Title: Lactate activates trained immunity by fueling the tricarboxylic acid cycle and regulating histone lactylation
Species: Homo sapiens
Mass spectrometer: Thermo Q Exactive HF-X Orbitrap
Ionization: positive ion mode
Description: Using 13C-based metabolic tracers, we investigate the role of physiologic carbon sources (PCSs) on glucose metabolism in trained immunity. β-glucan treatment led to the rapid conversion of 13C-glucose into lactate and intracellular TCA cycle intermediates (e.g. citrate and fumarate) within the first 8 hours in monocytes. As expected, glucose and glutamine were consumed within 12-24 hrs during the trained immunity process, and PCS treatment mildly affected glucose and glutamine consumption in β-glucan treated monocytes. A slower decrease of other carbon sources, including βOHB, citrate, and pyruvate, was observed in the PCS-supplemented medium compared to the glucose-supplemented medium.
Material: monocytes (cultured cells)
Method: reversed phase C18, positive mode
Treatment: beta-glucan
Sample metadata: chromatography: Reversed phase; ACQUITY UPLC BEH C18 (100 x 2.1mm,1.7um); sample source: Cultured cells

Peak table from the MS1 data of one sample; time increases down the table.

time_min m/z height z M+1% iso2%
10.00 503.3312 2.3e4 - - -
10.00 575.4125 2.3e4 - - -
10.00 421.3520 2.1e4 - - -
10.03 531.3818 1.4e5 - - -
10.03 536.6135 7.8e4 - - -
10.03 478.7969 5.6e4 - - -
10.03 594.5454 4.6e4 - - -
10.03 642.6282 3.6e4 - - -
10.03 545.4013 2.4e4 - - -
10.03 631.5644 2.0e4 - - -
10.03 430.7746 1.9e4 - - -
10.06 480.3813 1.3e5 - - -
10.06 584.9502 1.3e5 2 96 -
10.06 399.3251 1.0e5 - - -
10.06 508.8080 1.0e5 2 71 -
10.06 506.5297 9.6e4 - - -
10.06 599.5006 9.3e4 1 42 -
10.06 534.3923 8.4e4 - - -
10.06 439.3407 7.2e4 - - -
10.06 548.2983 6.5e4 - - -
10.06 426.2508 5.9e4 - - -
10.06 642.6026 5.0e4 - - -
10.06 615.4589 4.9e4 - - -
10.06 405.1693 4.7e4 - - -
10.06 487.7848 4.3e4 - - -
10.06 647.5570 3.3e4 - - -
10.06 438.7721 3.3e4 - - -
10.06 473.3447 2.6e4 - - -
10.06 477.3923 2.3e4 - - -
10.06 597.3420 2.0e4 - - -
10.06 537.5371 1.9e4 - - -
10.09 625.5158 1.2e5 1 39 -
10.09 564.4022 1.2e5 1 32 -
10.09 572.2982 1.1e5 1 31 -
10.09 476.8102 1.1e5 2 61 -
10.12 536.4079 7.0e4 - - -
10.12 394.3312 5.8e4 - - -
10.15 404.3366 1.1e5 - - -
10.15 594.4128 1.0e5 1 36 -
10.15 498.2826 3.4e4 - - -
